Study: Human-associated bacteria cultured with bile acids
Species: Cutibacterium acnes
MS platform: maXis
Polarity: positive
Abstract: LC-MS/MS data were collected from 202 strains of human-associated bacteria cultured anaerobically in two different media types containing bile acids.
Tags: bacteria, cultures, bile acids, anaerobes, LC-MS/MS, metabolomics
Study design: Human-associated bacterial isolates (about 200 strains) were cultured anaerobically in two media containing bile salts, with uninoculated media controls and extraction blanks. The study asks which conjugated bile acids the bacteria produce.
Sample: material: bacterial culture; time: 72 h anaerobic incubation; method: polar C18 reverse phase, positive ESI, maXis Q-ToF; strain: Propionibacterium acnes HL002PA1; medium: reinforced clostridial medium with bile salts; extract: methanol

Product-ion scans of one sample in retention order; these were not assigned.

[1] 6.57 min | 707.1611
90.978 (rel. 91), 174.952 (rel. 77), 200.962 (rel. 63), 226.951 (rel. 100), 264.937 (rel. 71), 367.180 (rel. 62), 368.157 (rel. 36), 369.076 (rel. 38), 384.911 (rel. 42), 404.915 (rel. 37), 415.277 (rel. 36), 521.260 (rel. 41), 579.319 (rel. 62), 603.136 (rel. 40)

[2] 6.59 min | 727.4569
128.951 (rel. 8), 186.880 (rel. 16), 216.921 (rel. 8), 227.882 (rel. 11), 230.922 (rel. 8), 270.879 (rel. 8), 320.863 (rel. 18), 346.799 (rel. 12), 388.837 (rel. 8), 396.903 (rel. 8), 437.193 (rel. 9), 637.147 (rel. 11), 686.441 (rel. 8), 727.463 (rel. 100)

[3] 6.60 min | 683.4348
170.958 (rel. 8), 203.122 (rel. 7), 213.093 (rel. 7), 216.939 (rel. 8), 236.140 (rel. 7), 321.286 (rel. 7), 352.889 (rel. 6), 371.093 (rel. 7), 404.126 (rel. 6), 405.240 (rel. 7), 457.980 (rel. 6), 518.028 (rel. 7), 567.477 (rel. 7), 683.437 (rel. 100)

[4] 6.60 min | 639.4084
162.908 (rel. 7), 198.189 (rel. 8), 200.947 (rel. 8), 295.141 (rel. 7), 310.921 (rel. 7), 312.829 (rel. 7), 437.270 (rel. 8), 467.065 (rel. 7), 483.315 (rel. 9), 508.176 (rel. 9), 522.985 (rel. 7), 598.519 (rel. 6), 636.434 (rel. 8), 639.406 (rel. 100)

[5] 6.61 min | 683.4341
90.977 (rel. 15), 95.088 (rel. 6), 223.062 (rel. 6), 226.952 (rel. 8), 227.048 (rel. 7), 266.997 (rel. 6), 319.215 (rel. 6), 340.035 (rel. 6), 346.238 (rel. 6), 473.310 (rel. 6), 482.984 (rel. 6), 519.218 (rel. 7), 597.342 (rel. 7), 683.434 (rel. 100)

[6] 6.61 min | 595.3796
158.966 (rel. 8), 184.887 (rel. 21), 213.046 (rel. 7), 252.877 (rel. 15), 289.128 (rel. 7), 299.057 (rel. 7), 302.851 (rel. 6), 311.294 (rel. 7), 312.321 (rel. 6), 317.205 (rel. 8), 329.209 (rel. 8), 331.165 (rel. 6), 387.928 (rel. 7), 595.383 (rel. 100)

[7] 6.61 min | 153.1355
81.033 (rel. 7), 84.064 (rel. 5), 93.043 (rel. 5), 96.082 (rel. 18), 98.075 (rel. 6), 110.072 (rel. 14), 111.094 (rel. 9), 126.109 (rel. 5), 150.067 (rel. 5), 153.138 (rel. 100)

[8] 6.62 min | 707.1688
90.975 (rel. 6), 133.089 (rel. 6), 200.953 (rel. 12), 317.097 (rel. 5), 351.873 (rel. 4), 391.220 (rel. 4), 414.171 (rel. 4), 414.767 (rel. 4), 437.214 (rel. 6), 536.973 (rel. 4), 573.853 (rel. 4), 577.141 (rel. 4), 668.976 (rel. 5), 707.167 (rel. 100)

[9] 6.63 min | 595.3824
121.029 (rel. 12), 159.966 (rel. 6), 184.889 (rel. 28), 200.951 (rel. 7), 213.042 (rel. 5), 252.878 (rel. 18), 253.880 (rel. 7), 311.299 (rel. 6), 320.863 (rel. 7), 341.358 (rel. 5), 346.759 (rel. 5), 509.276 (rel. 5), 579.492 (rel. 7), 595.385 (rel. 100)

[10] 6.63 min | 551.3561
87.043 (rel. 7), 142.056 (rel. 10), 184.890 (rel. 7), 185.884 (rel. 7), 210.053 (rel. 7), 317.199 (rel. 8), 334.940 (rel. 7), 338.230 (rel. 8), 341.219 (rel. 8), 345.229 (rel. 12), 507.962 (rel. 8), 542.176 (rel. 6), 549.265 (rel. 6), 551.350 (rel. 100)

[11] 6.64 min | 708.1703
89.063 (rel. 6), 90.978 (rel. 9), 174.953 (rel. 12), 184.887 (rel. 8), 200.953 (rel. 8), 232.909 (rel. 6), 242.849 (rel. 7), 301.071 (rel. 6), 316.872 (rel. 5), 362.853 (rel. 5), 370.882 (rel. 5), 438.266 (rel. 5), 498.061 (rel. 5), 708.170 (rel. 100)

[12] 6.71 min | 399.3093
95.085 (rel. 9), 109.099 (rel. 8), 128.952 (rel. 5), 191.046 (rel. 10), 315.158 (rel. 6), 331.182 (rel. 7), 343.224 (rel. 17), 397.190 (rel. 7), 399.306 (rel. 100)

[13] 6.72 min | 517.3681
90.977 (rel. 14), 125.097 (rel. 7), 128.955 (rel. 10), 143.110 (rel. 6), 158.960 (rel. 6), 174.090 (rel. 5), 185.894 (rel. 10), 227.131 (rel. 7), 242.839 (rel. 6), 325.215 (rel. 5), 347.786 (rel. 6), 438.227 (rel. 8), 456.032 (rel. 7), 517.373 (rel. 100)

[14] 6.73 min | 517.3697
128.950 (rel. 5), 139.973 (rel. 5), 157.088 (rel. 9), 184.890 (rel. 24), 216.951 (rel. 9), 246.045 (rel. 5), 286.833 (rel. 9), 299.057 (rel. 5), 315.211 (rel. 6), 406.122 (rel. 6), 451.240 (rel. 6), 514.292 (rel. 9), 514.413 (rel. 5), 517.372 (rel. 100)

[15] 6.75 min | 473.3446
123.122 (rel. 16), 156.076 (rel. 7), 200.952 (rel. 49), 212.239 (rel. 11), 287.105 (rel. 8), 289.078 (rel. 7), 290.164 (rel. 9), 346.782 (rel. 6), 379.232 (rel. 8), 403.284 (rel. 10), 406.247 (rel. 6), 419.205 (rel. 12), 471.327 (rel. 9), 473.343 (rel. 100)

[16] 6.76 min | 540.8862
90.978 (rel. 10), 158.963 (rel. 8), 184.894 (rel. 9), 200.952 (rel. 100), 203.067 (rel. 8), 226.872 (rel. 17), 252.875 (rel. 13), 256.264 (rel. 20), 282.275 (rel. 11), 289.242 (rel. 8), 311.295 (rel. 18), 320.863 (rel. 13), 349.095 (rel. 9), 419.207 (rel. 9)

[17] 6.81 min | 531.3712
90.976 (rel. 100), 135.003 (rel. 21), 146.057 (rel. 31), 200.948 (rel. 37), 201.970 (rel. 31), 235.134 (rel. 22), 242.956 (rel. 26), 252.874 (rel. 21), 283.232 (rel. 27), 299.066 (rel. 25), 329.063 (rel. 25), 365.311 (rel. 21), 393.005 (rel. 22), 461.169 (rel. 22)

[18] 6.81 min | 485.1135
128.952 (rel. 12), 149.016 (rel. 12), 158.965 (rel. 10), 160.081 (rel. 11), 168.001 (rel. 13), 184.887 (rel. 22), 257.267 (rel. 14), 280.869 (rel. 15), 283.260 (rel. 17), 410.221 (rel. 10), 427.267 (rel. 11), 437.264 (rel. 23), 472.787 (rel. 12), 485.108 (rel. 100)

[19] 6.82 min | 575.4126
83.059 (rel. 9), 90.977 (rel. 27), 128.952 (rel. 10), 139.114 (rel. 8), 150.141 (rel. 12), 158.961 (rel. 9), 200.953 (rel. 28), 260.949 (rel. 9), 284.809 (rel. 8), 291.201 (rel. 8), 322.911 (rel. 7), 420.817 (rel. 9), 515.298 (rel. 10), 575.412 (rel. 100)

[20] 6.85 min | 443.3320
128.953 (rel. 5), 151.111 (rel. 9), 172.978 (rel. 10), 175.054 (rel. 9), 184.896 (rel. 10), 221.102 (rel. 10), 225.041 (rel. 9), 226.875 (rel. 9), 245.121 (rel. 10), 385.307 (rel. 9), 428.200 (rel. 8), 441.305 (rel. 8), 443.333 (rel. 100)

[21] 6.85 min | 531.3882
90.975 (rel. 20), 128.954 (rel. 6), 158.967 (rel. 39), 184.080 (rel. 8), 184.888 (rel. 25), 200.954 (rel. 18), 222.128 (rel. 9), 226.946 (rel. 6), 283.264 (rel. 12), 284.282 (rel. 10), 311.303 (rel. 10), 392.176 (rel. 6), 394.928 (rel. 7), 531.390 (rel. 100)

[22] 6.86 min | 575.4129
121.104 (rel. 7), 128.955 (rel. 7), 200.945 (rel. 11), 217.098 (rel. 8), 242.836 (rel. 9), 347.297 (rel. 6), 409.104 (rel. 6), 485.351 (rel. 9), 518.144 (rel. 8), 569.758 (rel. 7), 572.356 (rel. 7), 573.397 (rel. 7), 573.501 (rel. 14), 575.415 (rel. 100)

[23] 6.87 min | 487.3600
83.060 (rel. 8), 90.976 (rel. 9), 144.098 (rel. 6), 195.996 (rel. 4), 200.202 (rel. 4), 216.923 (rel. 9), 226.881 (rel. 5), 228.243 (rel. 8), 256.260 (rel. 4), 282.829 (rel. 5), 284.810 (rel. 8), 285.816 (rel. 5), 438.268 (rel. 6), 487.364 (rel. 100)

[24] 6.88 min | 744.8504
120.968 (rel. 7), 152.991 (rel. 7), 199.160 (rel. 7), 200.951 (rel. 100), 226.950 (rel. 28), 233.912 (rel. 7), 267.139 (rel. 7), 336.928 (rel. 37), 337.929 (rel. 19), 348.893 (rel. 7), 352.912 (rel. 13), 404.919 (rel. 7), 684.870 (rel. 7), 743.008 (rel. 8)

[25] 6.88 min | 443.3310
128.954 (rel. 26), 140.963 (rel. 6), 162.065 (rel. 6), 174.027 (rel. 10), 175.031 (rel. 8), 182.893 (rel. 6), 184.874 (rel. 9), 280.910 (rel. 10), 283.166 (rel. 12), 309.173 (rel. 9), 373.112 (rel. 6), 375.086 (rel. 7), 441.307 (rel. 11), 443.333 (rel. 100)

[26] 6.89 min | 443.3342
106.966 (rel. 7), 128.956 (rel. 8), 130.966 (rel. 9), 173.023 (rel. 9), 184.889 (rel. 14), 187.060 (rel. 8), 200.050 (rel. 7), 223.095 (rel. 8), 360.024 (rel. 8), 374.292 (rel. 7), 429.168 (rel. 10), 441.201 (rel. 7), 441.305 (rel. 10), 443.336 (rel. 100)

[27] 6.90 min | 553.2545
90.977 (rel. 5), 93.069 (rel. 5), 128.954 (rel. 6), 184.888 (rel. 6), 216.101 (rel. 6), 216.928 (rel. 12), 250.881 (rel. 6), 285.842 (rel. 8), 405.178 (rel. 7), 419.176 (rel. 8), 420.266 (rel. 5), 550.635 (rel. 27), 551.626 (rel. 15), 553.254 (rel. 100)

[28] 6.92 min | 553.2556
128.953 (rel. 5), 141.088 (rel. 2), 174.953 (rel. 2), 229.084 (rel. 3), 237.108 (rel. 2), 285.126 (rel. 3), 338.305 (rel. 2), 362.873 (rel. 2), 419.180 (rel. 14), 420.185 (rel. 2), 486.345 (rel. 2), 550.628 (rel. 7), 551.634 (rel. 14), 553.256 (rel. 100)

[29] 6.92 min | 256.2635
88.074 (rel. 13), 90.976 (rel. 6), 102.089 (rel. 21), 113.130 (rel. 5), 125.099 (rel. 11), 175.143 (rel. 8), 200.086 (rel. 8), 214.115 (rel. 5), 216.128 (rel. 7), 228.154 (rel. 6), 238.128 (rel. 5), 254.119 (rel. 7), 254.143 (rel. 7), 256.266 (rel. 100)

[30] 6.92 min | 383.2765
83.060 (rel. 7), 97.065 (rel. 5), 184.891 (rel. 12), 242.131 (rel. 5), 324.329 (rel. 8), 380.281 (rel. 5), 383.277 (rel. 100)
